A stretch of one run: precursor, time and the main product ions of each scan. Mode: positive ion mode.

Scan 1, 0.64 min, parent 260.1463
[72.0488, 20]
[83.0312, 31]
[84.0150, 95]
[86.0678, 100]
[104.0437, 50]
[129.0413, 22]
[132.0783, 40]
[161.0705, 29]
[197.1099, 41]
[242.1345, 45]

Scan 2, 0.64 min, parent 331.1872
[72.0503, 17]
[84.0157, 20]
[86.0677, 19]
[143.0943, 23]
[144.0429, 100]
[147.0538, 19]
[159.0912, 24]
[161.0714, 27]
[162.0556, 51]
[184.0420, 19]

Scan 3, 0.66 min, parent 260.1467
[72.0504, 39]
[83.0315, 43]
[84.0153, 97]
[86.0678, 100]
[104.0444, 35]
[129.0418, 20]
[132.0779, 53]
[161.0724, 18]
[197.1109, 47]
[242.1350, 45]

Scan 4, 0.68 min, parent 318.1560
[72.0501, 54]
[86.0681, 33]
[102.0280, 27]
[116.0450, 17]
[134.0569, 19]
[143.0952, 100]
[144.0433, 19]
[148.0383, 27]
[159.0905, 30]
[173.1096, 23]

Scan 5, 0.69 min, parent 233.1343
[74.0297, 100]
[84.9996, 21]
[86.0676, 69]
[103.0267, 15]
[120.0558, 64]
[132.0780, 30]
[141.1165, 8]
[142.1008, 14]
[169.1127, 8]
[187.1246, 18]

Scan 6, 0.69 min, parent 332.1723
[70.0342, 7]
[72.0498, 19]
[84.0154, 18]
[86.0682, 10]
[102.0285, 18]
[143.0955, 17]
[144.0429, 94]
[159.0918, 16]
[162.0550, 100]
[233.0978, 26]

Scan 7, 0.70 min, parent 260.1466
[72.0502, 17]
[83.0316, 44]
[84.0156, 100]
[86.0675, 70]
[104.0454, 19]
[132.0787, 33]
[136.0389, 35]
[144.0418, 22]
[197.1108, 29]
[242.1328, 27]

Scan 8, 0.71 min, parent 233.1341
[74.0295, 100]
[84.0175, 7]
[84.9996, 44]
[86.0680, 99]
[103.0279, 10]
[120.0558, 53]
[132.0785, 34]
[142.0996, 12]
[169.1118, 9]
[187.1264, 16]

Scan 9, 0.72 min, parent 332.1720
[72.0504, 23]
[84.0153, 21]
[86.0679, 20]
[102.0286, 19]
[120.0411, 14]
[134.0571, 21]
[143.0955, 19]
[144.0426, 79]
[162.0551, 100]
[233.0969, 29]

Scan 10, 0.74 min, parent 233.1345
[74.0299, 90]
[84.9999, 100]
[86.0672, 41]
[103.0281, 11]
[120.0562, 34]
[132.0789, 18]
[142.1022, 8]
[144.0799, 12]
[169.1140, 9]
[187.1253, 10]

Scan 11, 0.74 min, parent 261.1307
[84.0153, 100]
[85.0185, 4]
[86.0676, 73]
[102.0277, 29]
[132.0781, 52]
[141.0440, 4]
[144.0428, 6]
[152.0839, 5]
[197.1108, 38]
[243.1182, 5]

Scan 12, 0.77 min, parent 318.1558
[72.0509, 16]
[86.0676, 100]
[88.0105, 17]
[102.0283, 32]
[124.0146, 17]
[127.0262, 45]
[143.0949, 16]
[148.0386, 91]
[159.0908, 19]
[205.0643, 41]

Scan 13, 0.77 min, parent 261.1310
[84.0157, 100]
[85.0184, 4]
[86.0679, 66]
[102.0282, 26]
[129.0413, 5]
[132.0788, 44]
[141.0438, 5]
[144.0452, 3]
[197.1098, 44]
[243.1214, 3]

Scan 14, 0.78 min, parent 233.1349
[69.0389, 8]
[74.0294, 16]
[84.9994, 100]
[86.0026, 6]
[86.0677, 90]
[87.0708, 5]
[120.0567, 7]
[132.0778, 6]
[144.0798, 8]
[173.0624, 6]

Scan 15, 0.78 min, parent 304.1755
[72.0507, 35]
[86.0677, 100]
[116.0449, 34]
[120.0406, 65]
[130.0268, 27]
[134.0571, 40]
[143.0952, 66]
[157.1115, 30]
[159.0705, 32]
[173.0718, 29]

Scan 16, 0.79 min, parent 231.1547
[69.0396, 11]
[70.0351, 3]
[72.0500, 4]
[74.0313, 2]
[84.9999, 51]
[86.0676, 100]
[87.0707, 3]
[116.0443, 3]
[144.0791, 4]
[173.0602, 3]

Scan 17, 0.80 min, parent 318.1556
[72.0500, 37]
[86.0680, 100]
[88.0108, 15]
[102.0286, 34]
[124.0150, 20]
[127.0263, 31]
[148.0383, 100]
[159.0590, 25]
[171.1288, 33]
[205.0641, 24]

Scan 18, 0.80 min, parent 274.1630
[72.0502, 100]
[86.0677, 87]
[104.0440, 89]
[105.0468, 11]
[115.0608, 11]
[143.0951, 68]
[157.1130, 17]
[161.0722, 25]
[171.0924, 20]
[175.0887, 47]

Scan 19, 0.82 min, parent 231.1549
[69.0386, 11]
[70.0348, 10]
[72.0494, 3]
[84.9995, 35]
[86.0678, 100]
[116.0448, 8]
[117.0491, 2]
[118.0615, 3]
[144.0799, 2]
[173.0597, 2]

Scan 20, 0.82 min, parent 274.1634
[72.0505, 100]
[86.0672, 65]
[104.0439, 96]
[115.0614, 8]
[116.0463, 14]
[143.0953, 84]
[157.1111, 20]
[161.0713, 10]
[171.0939, 14]
[175.0887, 43]

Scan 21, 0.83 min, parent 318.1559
[72.0503, 100]
[86.0677, 65]
[102.0273, 32]
[120.0410, 30]
[127.0265, 24]
[141.0800, 26]
[148.0382, 85]
[159.0570, 29]
[171.1291, 74]
[186.1051, 21]

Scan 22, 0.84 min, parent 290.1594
[72.0498, 33]
[86.0677, 16]
[87.0267, 7]
[104.0433, 17]
[114.0664, 17]
[131.0582, 8]
[159.0914, 100]
[160.0944, 5]
[189.1052, 4]
[191.0831, 12]

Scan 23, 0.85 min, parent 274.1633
[72.0502, 77]
[86.0678, 32]
[104.0443, 30]
[116.0457, 5]
[128.0831, 8]
[143.0953, 100]
[144.0991, 7]
[161.0707, 6]
[171.0924, 11]
[175.0887, 6]

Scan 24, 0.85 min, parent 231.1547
[69.0391, 7]
[70.0345, 62]
[72.0523, 5]
[84.9991, 13]
[86.0678, 100]
[87.0716, 8]
[116.0458, 41]
[144.0778, 4]
[173.0635, 4]
[229.1378, 5]

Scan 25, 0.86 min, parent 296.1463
[105.0441, 5]
[120.0562, 13]
[127.0375, 4]
[128.0235, 3]
[130.0418, 2]
[132.0561, 9]
[162.0714, 3]
[166.0639, 2]
[248.1127, 5]
[296.1461, 100]

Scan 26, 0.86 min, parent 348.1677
[72.0502, 9]
[86.0677, 28]
[102.0278, 21]
[114.0650, 12]
[144.0429, 45]
[148.0385, 55]
[159.0916, 100]
[162.0549, 29]
[173.1085, 13]
[235.0770, 21]

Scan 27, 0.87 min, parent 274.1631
[72.0498, 93]
[86.0682, 26]
[104.0425, 11]
[128.0826, 9]
[129.0794, 12]
[143.0949, 100]
[157.1120, 6]
[161.0697, 6]
[171.0919, 6]
[203.1214, 7]

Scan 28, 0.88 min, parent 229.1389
[69.0384, 9]
[70.0343, 87]
[72.0498, 27]
[86.0677, 100]
[105.0436, 6]
[116.0451, 90]
[168.9919, 5]
[170.0462, 5]
[205.0276, 4]
[229.1382, 9]

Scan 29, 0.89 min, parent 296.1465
[83.0298, 8]
[84.0141, 13]
[120.0559, 77]
[121.0592, 8]
[132.0577, 15]
[166.0645, 20]
[231.0967, 7]
[248.1132, 6]
[276.1200, 10]
[296.1458, 100]

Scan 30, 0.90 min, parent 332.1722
[72.0502, 68]
[84.0152, 62]
[86.0678, 100]
[102.0280, 80]
[143.0954, 86]
[144.0430, 98]
[162.0552, 80]
[169.1130, 43]
[183.0933, 67]
[201.1057, 74]

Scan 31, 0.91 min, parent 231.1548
[69.0387, 7]
[70.0346, 14]
[72.0503, 97]
[73.0541, 3]
[86.0677, 100]
[87.0716, 7]
[107.0213, 2]
[116.0454, 36]
[121.0434, 3]
[132.0791, 11]

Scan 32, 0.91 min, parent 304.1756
[72.0499, 27]
[74.0295, 19]
[86.0674, 22]
[101.0442, 12]
[104.0443, 17]
[128.0827, 39]
[159.0920, 15]
[173.0725, 26]
[173.1086, 100]
[205.1006, 18]

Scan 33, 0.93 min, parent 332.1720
[72.0502, 44]
[84.0153, 39]
[86.0678, 100]
[102.0282, 66]
[104.0440, 36]
[144.0432, 46]
[148.0384, 63]
[183.0934, 35]
[201.1056, 56]
[219.0808, 32]

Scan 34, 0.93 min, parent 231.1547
[69.0393, 3]
[70.0340, 9]
[72.0502, 62]
[84.0151, 4]
[86.0678, 100]
[87.0716, 5]
[91.0251, 3]
[105.0441, 2]
[116.0452, 39]
[132.0754, 4]

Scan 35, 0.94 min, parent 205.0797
[115.0288, 15]
[118.0401, 100]
[130.0406, 14]
[132.0569, 29]
[142.0417, 20]
[143.0502, 38]
[144.0579, 39]
[146.0377, 85]
[159.0704, 15]
[170.0397, 19]

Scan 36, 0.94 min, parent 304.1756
[72.0510, 24]
[74.0295, 19]
[86.0677, 88]
[116.0449, 30]
[128.0827, 32]
[134.0575, 32]
[145.0745, 20]
[157.1119, 61]
[173.0725, 92]
[173.1085, 100]

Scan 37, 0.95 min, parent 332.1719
[72.0501, 25]
[84.0157, 23]
[86.0676, 100]
[102.0280, 40]
[116.0447, 21]
[144.0426, 39]
[148.0379, 57]
[201.1054, 30]
[215.0861, 22]
[219.0808, 21]

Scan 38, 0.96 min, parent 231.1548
[70.0347, 30]
[72.0499, 28]
[86.0678, 100]
[87.0697, 6]
[91.0240, 3]
[109.0026, 3]
[116.0453, 63]
[117.0493, 3]
[118.0612, 5]
[138.0685, 4]

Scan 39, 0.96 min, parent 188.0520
[91.0268, 14]
[115.0289, 25]
[117.0333, 13]
[118.0401, 100]
[119.0433, 10]
[142.0416, 28]
[143.0500, 53]
[144.0574, 27]
[146.0378, 33]
[170.0413, 17]

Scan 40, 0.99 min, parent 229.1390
[70.0338, 38]
[71.0374, 4]
[72.0506, 7]
[86.0681, 58]
[115.0237, 3]
[116.0451, 100]
[117.0474, 6]
[122.9869, 3]
[138.0678, 4]
[155.0958, 5]

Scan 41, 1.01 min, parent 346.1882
[72.0501, 86]
[86.0681, 12]
[102.0277, 16]
[148.0384, 45]
[156.0803, 9]
[171.1291, 100]
[199.1255, 10]
[201.1055, 24]
[245.0994, 11]
[247.1143, 18]

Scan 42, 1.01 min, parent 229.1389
[70.0339, 25]
[72.0483, 4]
[84.0150, 2]
[86.0677, 41]
[115.0260, 2]
[116.0450, 100]
[121.0402, 2]
[138.0684, 3]
[155.0959, 2]
[188.9975, 3]

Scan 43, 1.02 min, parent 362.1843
[86.0679, 100]
[102.0283, 41]
[142.1001, 29]
[144.0433, 55]
[148.0383, 89]
[162.0546, 40]
[187.1261, 35]
[215.1211, 37]
[231.0810, 43]
[249.0937, 71]

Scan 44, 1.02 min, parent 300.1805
[70.0345, 51]
[71.0381, 7]
[72.0500, 9]
[86.0679, 64]
[116.0449, 71]
[136.0383, 100]
[157.1114, 16]
[169.1139, 63]
[187.0886, 27]
[203.1200, 9]

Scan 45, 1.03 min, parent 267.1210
[74.0295, 13]
[98.9450, 8]
[107.0251, 6]
[120.0559, 100]
[121.0587, 11]
[132.0622, 6]
[136.0369, 7]
[149.0403, 6]
[158.0758, 8]
[166.0654, 11]

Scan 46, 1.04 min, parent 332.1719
[86.0677, 100]
[102.0280, 30]
[116.0454, 22]
[134.0582, 21]
[142.0997, 12]
[144.0429, 25]
[148.0385, 57]
[157.1119, 22]
[187.1257, 33]
[219.0814, 20]

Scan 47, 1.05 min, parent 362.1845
[84.0154, 19]
[86.0676, 95]
[102.0282, 23]
[144.0434, 68]
[148.0384, 41]
[162.0551, 100]
[197.1107, 18]
[215.1220, 30]
[231.0810, 29]
[249.0940, 74]

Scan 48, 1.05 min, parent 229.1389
[70.0344, 26]
[77.0080, 3]
[84.9312, 6]
[86.0682, 41]
[116.0450, 100]
[117.0469, 8]
[123.0208, 4]
[125.0503, 4]
[167.0457, 4]
[169.0226, 5]

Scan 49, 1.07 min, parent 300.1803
[70.0342, 31]
[86.0679, 66]
[116.0451, 100]
[117.0489, 8]
[136.0385, 20]
[157.1129, 28]
[169.1133, 20]
[187.0896, 31]
[201.1053, 43]
[202.1078, 5]

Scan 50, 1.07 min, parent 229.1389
[70.0347, 20]
[72.0504, 16]
[86.0681, 35]
[98.9483, 4]
[110.0059, 4]
[116.0455, 100]
[119.0587, 5]
[133.0462, 4]
[137.0352, 6]
[200.9978, 5]

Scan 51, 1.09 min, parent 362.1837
[84.0159, 23]
[86.0675, 83]
[102.0280, 25]
[144.0431, 66]
[148.0385, 51]
[152.0842, 24]
[162.0550, 100]
[187.1261, 28]
[231.0816, 26]
[249.0927, 69]

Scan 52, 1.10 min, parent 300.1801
[70.0341, 43]
[72.0504, 7]
[86.0678, 37]
[116.0455, 81]
[117.0483, 7]
[157.1116, 17]
[169.1121, 16]
[187.0876, 20]
[201.1051, 100]
[202.1084, 6]

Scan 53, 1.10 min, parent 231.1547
[70.0348, 12]
[72.0502, 100]
[73.0504, 2]
[86.0681, 30]
[91.0273, 2]
[116.0454, 26]
[132.0784, 10]

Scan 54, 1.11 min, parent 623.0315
[322.1636, 10]
[393.9632, 17]
[413.9714, 11]
[415.9670, 9]
[455.9820, 14]
[475.9908, 18]
[477.9859, 29]
[540.0039, 85]
[558.0143, 27]
[623.0316, 100]

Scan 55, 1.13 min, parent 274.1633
[69.0379, 4]
[86.0681, 100]
[101.0433, 5]
[104.0433, 34]
[132.0577, 10]
[144.0580, 5]
[157.1110, 5]
[159.0703, 20]
[161.0715, 22]
[171.0934, 6]

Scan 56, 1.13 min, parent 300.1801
[70.0342, 46]
[86.0690, 18]
[116.0457, 37]
[141.0799, 5]
[157.1103, 7]
[169.1156, 7]
[187.0866, 7]
[197.1087, 6]
[201.1054, 100]
[202.1097, 10]

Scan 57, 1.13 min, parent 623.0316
[393.9632, 16]
[413.9694, 9]
[415.9655, 10]
[455.9825, 15]
[475.9883, 15]
[477.9862, 28]
[540.0033, 84]
[541.0057, 11]
[558.0154, 22]
[623.0317, 100]

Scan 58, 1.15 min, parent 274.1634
[69.0404, 7]
[84.0166, 5]
[86.0675, 100]
[101.0442, 8]
[104.0437, 55]
[129.0407, 12]
[132.0619, 6]
[159.0713, 7]
[161.0718, 21]
[170.0371, 6]

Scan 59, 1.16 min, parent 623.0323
[393.9633, 16]
[413.9703, 11]
[415.9670, 10]
[455.9842, 15]
[475.9901, 17]
[477.9857, 30]
[540.0036, 78]
[541.0078, 9]
[558.0151, 29]
[623.0312, 100]

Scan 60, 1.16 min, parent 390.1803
[86.0680, 100]
[102.0280, 44]
[144.0433, 97]
[148.0381, 54]
[162.0556, 79]
[181.0411, 38]
[199.0528, 46]
[215.1229, 45]
[259.0781, 46]
[277.0895, 50]

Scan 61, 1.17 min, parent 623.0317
[331.9441, 9]
[393.9629, 16]
[413.9695, 13]
[415.9659, 13]
[455.9820, 17]
[475.9892, 18]
[477.9857, 29]
[540.0043, 77]
[558.0143, 30]
[623.0322, 100]

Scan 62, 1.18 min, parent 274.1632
[69.0395, 8]
[84.9341, 5]
[86.0679, 100]
[104.0447, 43]
[129.0416, 14]
[143.0947, 7]
[159.0704, 6]
[161.0720, 28]
[162.0754, 6]
[181.0315, 5]

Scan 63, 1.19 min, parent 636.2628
[190.1041, 90]
[236.1148, 24]
[322.1608, 28]
[333.1362, 63]
[340.1784, 18]
[360.1454, 28]
[367.1863, 35]
[390.1579, 34]
[619.2429, 37]
[636.2604, 100]

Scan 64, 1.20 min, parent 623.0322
[331.9445, 8]
[393.9632, 16]
[413.9699, 11]
[415.9667, 11]
[455.9819, 14]
[475.9903, 16]
[477.9848, 31]
[540.0031, 78]
[558.0152, 29]
[623.0315, 100]

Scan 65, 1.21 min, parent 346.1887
[84.0149, 13]
[86.0676, 56]
[102.0280, 16]
[144.0422, 82]
[157.1118, 22]
[161.0711, 14]
[162.0552, 100]
[173.1091, 34]
[198.0580, 6]
[233.0973, 28]

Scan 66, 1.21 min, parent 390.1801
[86.0679, 100]
[102.0283, 47]
[144.0421, 27]
[148.0386, 68]
[162.0558, 26]
[181.0418, 38]
[213.0719, 30]
[215.1226, 69]
[243.1185, 27]
[259.0788, 68]

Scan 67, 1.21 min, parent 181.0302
[77.0099, 14]
[105.0073, 15]
[109.0023, 20]
[119.9954, 11]
[121.0038, 100]
[122.0107, 25]
[133.0044, 19]
[151.0163, 21]
[163.0174, 30]
[181.0297, 13]

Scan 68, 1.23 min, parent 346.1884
[84.0149, 14]
[86.0675, 65]
[102.0290, 10]
[116.0437, 6]
[144.0436, 81]
[145.0468, 7]
[157.1126, 23]
[162.0551, 100]
[173.1087, 29]
[233.0973, 33]

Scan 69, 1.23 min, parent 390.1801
[84.0159, 22]
[86.0674, 100]
[102.0280, 56]
[144.0426, 36]
[148.0380, 84]
[181.0413, 33]
[213.0701, 20]
[215.1229, 87]
[259.0786, 58]
[309.1666, 19]

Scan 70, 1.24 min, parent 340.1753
[91.0261, 5]
[119.0241, 10]
[120.0540, 6]
[136.0525, 100]
[137.0557, 10]
[207.0962, 9]
[227.0840, 4]
[296.1490, 7]
[322.1627, 5]
[340.1735, 66]

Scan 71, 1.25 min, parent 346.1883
[84.0154, 17]
[86.0676, 50]
[102.0282, 16]
[132.0790, 8]
[144.0430, 77]
[157.1121, 16]
[162.0552, 100]
[163.0605, 7]
[173.1085, 21]
[233.0975, 24]

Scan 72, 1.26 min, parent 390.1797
[86.0680, 86]
[102.0282, 58]
[144.0430, 52]
[148.0381, 90]
[181.0418, 38]
[197.1110, 32]
[215.1214, 100]
[216.1076, 29]
[259.0786, 72]
[309.1702, 28]

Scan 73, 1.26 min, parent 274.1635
[72.0501, 38]
[86.0675, 41]
[101.0449, 11]
[104.0435, 32]
[115.0627, 18]
[132.0787, 100]
[133.0807, 13]
[143.0972, 12]
[161.0711, 20]
[203.1214, 18]

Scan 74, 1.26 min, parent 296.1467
[72.0518, 4]
[84.9308, 7]
[86.0679, 17]
[120.0568, 5]
[136.0525, 13]
[144.0431, 7]
[165.0363, 5]
[166.0665, 5]
[179.9980, 5]
[296.1465, 100]

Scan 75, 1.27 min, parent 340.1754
[91.0261, 8]
[104.0429, 11]
[119.0253, 7]
[136.0526, 100]
[137.0559, 21]
[175.0896, 11]
[207.0944, 17]
[296.1500, 8]
[322.1616, 7]
[340.1743, 87]

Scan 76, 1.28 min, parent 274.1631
[72.0507, 42]
[86.0677, 46]
[104.0432, 27]
[115.0609, 36]
[129.0430, 7]
[132.0782, 100]
[143.0954, 22]
[161.0701, 23]
[171.0921, 9]
[203.1214, 13]

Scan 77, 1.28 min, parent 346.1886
[84.0154, 25]
[86.0679, 79]
[126.0298, 17]
[132.0784, 11]
[144.0435, 100]
[157.1127, 27]
[161.0707, 17]
[162.0550, 97]
[173.1087, 19]
[233.0964, 31]

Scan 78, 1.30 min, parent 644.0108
[296.1479, 10]
[328.1202, 6]
[340.1728, 26]
[354.1879, 5]
[367.1869, 100]
[368.1880, 42]
[370.1562, 8]
[374.1600, 13]
[381.1973, 8]
[644.0061, 20]

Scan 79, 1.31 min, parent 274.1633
[72.0502, 36]
[86.0678, 45]
[101.0442, 7]
[104.0440, 38]
[115.0611, 28]
[132.0784, 100]
[143.0584, 7]
[143.0939, 18]
[161.0720, 21]
[203.1220, 21]

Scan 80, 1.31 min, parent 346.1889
[84.0165, 16]
[86.0677, 53]
[102.0279, 15]
[132.0775, 14]
[144.0432, 100]
[157.1113, 29]
[161.0712, 26]
[162.0552, 58]
[173.1087, 52]
[233.0978, 15]

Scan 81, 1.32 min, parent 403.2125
[86.0681, 54]
[131.0940, 39]
[144.0427, 100]
[161.0710, 41]
[197.1104, 19]
[208.0791, 22]
[215.1223, 21]
[255.0835, 25]
[272.1107, 46]
[273.0942, 15]

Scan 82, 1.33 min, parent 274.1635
[72.0500, 59]
[84.0149, 13]
[86.0672, 60]
[98.0336, 13]
[104.0452, 36]
[115.0619, 33]
[132.0783, 100]
[143.0937, 13]
[144.0459, 21]
[203.1190, 12]

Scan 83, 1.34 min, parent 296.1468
[103.0270, 5]
[120.0556, 11]
[166.0663, 14]
[296.1462, 100]

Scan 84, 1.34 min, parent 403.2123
[86.0676, 48]
[131.0933, 65]
[144.0427, 100]
[161.0717, 45]
[162.0557, 39]
[197.1088, 31]
[208.0806, 27]
[215.1236, 27]
[272.1096, 56]
[273.0958, 22]

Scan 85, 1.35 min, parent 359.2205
[72.0502, 17]
[86.0680, 57]
[102.0293, 23]
[116.0452, 13]
[130.0252, 19]
[147.0544, 100]
[183.0924, 11]
[185.1468, 40]
[187.1248, 12]
[243.1184, 13]

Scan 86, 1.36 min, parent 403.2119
[84.0160, 20]
[86.0673, 66]
[131.0938, 46]
[144.0426, 100]
[161.0709, 18]
[215.1222, 22]
[255.0823, 22]
[272.1118, 57]
[273.0962, 22]
[338.1588, 19]

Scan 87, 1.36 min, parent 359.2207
[72.0502, 22]
[86.0677, 73]
[102.0287, 38]
[116.0440, 13]
[130.0261, 14]
[144.0424, 18]
[147.0538, 100]
[183.0948, 17]
[185.1459, 56]
[187.1246, 23]

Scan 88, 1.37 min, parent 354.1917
[102.0278, 8]
[120.0557, 100]
[121.0588, 7]
[127.0235, 7]
[148.0389, 26]
[205.0611, 5]
[310.1647, 4]
[336.1823, 6]
[352.1786, 7]
[354.1907, 52]

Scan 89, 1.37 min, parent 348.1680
[86.0675, 40]
[102.0289, 10]
[120.0555, 37]
[128.0844, 8]
[134.0579, 6]
[144.0430, 14]
[148.0372, 22]
[162.0546, 26]
[173.1083, 100]
[174.1117, 7]

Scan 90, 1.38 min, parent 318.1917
[86.0680, 85]
[116.0452, 72]
[134.0576, 100]
[143.0947, 22]
[144.0437, 74]
[157.1124, 43]
[173.1098, 20]
[187.0884, 49]
[201.1079, 11]
[219.1161, 12]

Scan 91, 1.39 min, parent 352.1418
[102.0281, 11]
[103.0274, 7]
[120.0559, 100]
[121.0592, 6]
[127.0267, 8]
[148.0379, 20]
[159.0545, 2]
[177.0829, 4]
[205.0634, 4]
[336.1786, 3]

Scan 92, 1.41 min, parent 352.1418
[88.0100, 5]
[102.0280, 7]
[103.0274, 5]
[120.0557, 100]
[121.0600, 6]
[127.0269, 6]
[132.0577, 3]
[148.0387, 27]
[177.0826, 7]
[205.0644, 4]

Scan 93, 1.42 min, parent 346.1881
[84.0145, 14]
[86.0678, 72]
[102.0281, 14]
[134.0571, 15]
[144.0439, 63]
[157.1122, 24]
[162.0551, 100]
[173.1080, 30]
[199.0919, 12]
[233.0973, 30]

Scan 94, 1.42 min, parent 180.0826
[91.0261, 5]
[93.0414, 7]
[103.0279, 54]
[104.0319, 3]
[105.0186, 4]
[120.0560, 100]
[121.0036, 12]
[121.0397, 4]
[121.0592, 10]
[122.0097, 6]

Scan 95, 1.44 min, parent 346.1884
[84.0158, 20]
[86.0679, 80]
[102.0278, 21]
[116.0445, 13]
[134.0580, 21]
[144.0425, 77]
[157.1129, 26]
[162.0551, 100]
[199.0897, 15]
[233.0971, 30]

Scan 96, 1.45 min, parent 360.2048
[70.0342, 13]
[72.0501, 33]
[86.0678, 36]
[142.1006, 20]
[144.0433, 47]
[162.0549, 97]
[171.1281, 65]
[187.1256, 100]
[259.1158, 28]
[261.1306, 21]

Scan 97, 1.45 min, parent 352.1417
[88.0094, 3]
[102.0295, 5]
[103.0280, 5]
[120.0564, 100]
[121.0592, 7]
[127.0260, 7]
[148.0388, 24]
[159.0572, 4]
[177.0829, 8]
[205.0639, 5]

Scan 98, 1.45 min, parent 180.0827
[77.0087, 11]
[91.0264, 9]
[103.0275, 56]
[105.0150, 5]
[109.0025, 6]
[120.0558, 100]
[121.0036, 12]
[121.0397, 11]
[121.0583, 8]
[163.0186, 5]

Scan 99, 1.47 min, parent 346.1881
[84.0151, 15]
[86.0676, 59]
[102.0282, 16]
[134.0579, 17]
[144.0427, 64]
[157.1116, 25]
[162.0552, 100]
[199.0901, 18]
[217.1030, 10]
[233.0974, 26]

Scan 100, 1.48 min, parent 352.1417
[102.0277, 9]
[103.0280, 6]
[120.0559, 100]
[121.0591, 8]
[127.0258, 8]
[148.0382, 19]
[159.0567, 5]
[177.0828, 5]
[205.0646, 6]
[336.1848, 5]

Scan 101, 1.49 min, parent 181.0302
[77.0080, 13]
[103.0267, 48]
[109.0009, 17]
[120.0556, 100]
[121.0033, 84]
[121.0398, 16]
[122.0115, 28]
[151.0153, 13]
[163.0175, 24]
[181.0304, 19]

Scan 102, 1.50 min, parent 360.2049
[70.0343, 9]
[72.0507, 45]
[84.0151, 15]
[86.0681, 14]
[144.0430, 61]
[162.0554, 100]
[171.1294, 68]
[187.1257, 19]
[259.1155, 29]
[261.1312, 16]

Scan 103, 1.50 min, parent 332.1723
[86.0680, 100]
[102.0271, 14]
[132.0787, 20]
[134.0575, 16]
[155.0596, 19]
[157.1123, 38]
[173.0717, 13]
[173.1089, 20]
[185.1458, 27]
[231.1183, 26]

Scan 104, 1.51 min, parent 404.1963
[84.0162, 17]
[86.0676, 75]
[102.0270, 29]
[144.0433, 100]
[162.0551, 48]
[195.0573, 17]
[215.1227, 61]
[255.0846, 48]
[273.0946, 54]
[338.1567, 21]

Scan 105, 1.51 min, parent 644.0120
[282.1277, 6]
[324.1792, 16]
[325.1804, 5]
[326.1589, 40]
[338.1663, 4]
[340.1753, 100]
[341.1780, 23]
[352.1775, 6]
[395.2155, 5]
[644.0169, 17]

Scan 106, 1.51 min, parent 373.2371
[84.0158, 9]
[86.0679, 38]
[144.0429, 100]
[145.0482, 7]
[161.0707, 62]
[162.0577, 7]
[185.1464, 14]
[196.1245, 7]
[214.1363, 9]
[308.1453, 8]

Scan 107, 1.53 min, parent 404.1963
[84.0154, 22]
[86.0680, 47]
[102.0290, 11]
[144.0431, 100]
[162.0555, 40]
[215.1218, 45]
[243.1174, 7]
[255.0837, 40]
[273.0945, 39]
[338.1589, 15]

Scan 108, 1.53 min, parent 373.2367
[84.0152, 13]
[86.0676, 30]
[144.0431, 100]
[161.0713, 58]
[162.0561, 10]
[185.1454, 16]
[196.1264, 11]
[201.1045, 13]
[214.1317, 11]
[260.1476, 9]

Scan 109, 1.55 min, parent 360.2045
[70.0341, 20]
[72.0504, 45]
[86.0673, 21]
[102.0280, 19]
[144.0433, 79]
[162.0547, 100]
[171.1287, 79]
[187.1259, 27]
[259.1140, 32]
[261.1313, 22]

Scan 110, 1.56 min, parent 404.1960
[84.0156, 19]
[86.0674, 64]
[102.0287, 16]
[144.0430, 100]
[162.0549, 58]
[215.1222, 45]
[243.1174, 11]
[255.0834, 52]
[273.0946, 49]
[338.1593, 15]

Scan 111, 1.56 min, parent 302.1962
[70.0347, 9]
[72.0507, 100]
[86.0682, 32]
[104.0441, 10]
[132.0780, 18]
[143.0951, 9]
[145.0753, 11]
[171.1293, 63]
[173.1087, 8]
[203.1201, 15]

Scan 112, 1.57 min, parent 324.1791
[72.0531, 2]
[120.0574, 2]
[136.0515, 2]
[179.0513, 2]
[213.1084, 2]
[282.1327, 4]
[288.1131, 2]
[306.1223, 3]
[308.1460, 3]
[324.1790, 100]

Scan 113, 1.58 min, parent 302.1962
[72.0503, 100]
[74.0303, 9]
[86.0679, 39]
[104.0431, 12]
[116.0452, 11]
[132.0792, 16]
[143.0956, 19]
[171.1284, 74]
[185.1456, 9]
[203.1240, 17]

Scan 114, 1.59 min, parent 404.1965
[84.0158, 18]
[86.0673, 68]
[102.0285, 20]
[144.0432, 100]
[162.0552, 56]
[215.1229, 55]
[243.1177, 12]
[255.0833, 41]
[273.0943, 47]
[338.1595, 17]

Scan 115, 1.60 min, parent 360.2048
[72.0496, 34]
[86.0670, 56]
[144.0435, 36]
[162.0558, 75]
[171.1277, 31]
[183.1297, 34]
[186.0939, 25]
[187.1253, 100]
[259.1161, 23]
[261.1307, 20]

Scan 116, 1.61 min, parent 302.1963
[72.0501, 100]
[86.0679, 42]
[104.0439, 8]
[110.0347, 5]
[132.0782, 11]
[171.1289, 70]
[185.1443, 9]
[187.0895, 8]
[199.1239, 6]
[203.1206, 14]

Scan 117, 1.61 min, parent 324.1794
[136.0507, 4]
[180.0799, 2]
[185.0442, 2]
[211.0861, 2]
[213.1088, 3]
[225.1051, 2]
[264.1566, 2]
[282.1279, 4]
[322.1719, 2]
[324.1794, 100]

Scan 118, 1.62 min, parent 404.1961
[84.0162, 18]
[86.0677, 48]
[102.0283, 19]
[144.0429, 100]
[145.0474, 11]
[162.0555, 74]
[195.0577, 13]
[215.1229, 49]
[255.0838, 54]
[273.0958, 55]

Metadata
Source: Rhodofomes cajanderi
MS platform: impact HD
This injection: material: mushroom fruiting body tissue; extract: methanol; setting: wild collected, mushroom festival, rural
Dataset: Mount Pisgah Mushrooms 2019 Samples
Tags: Mushrooms, Mount Pisgah
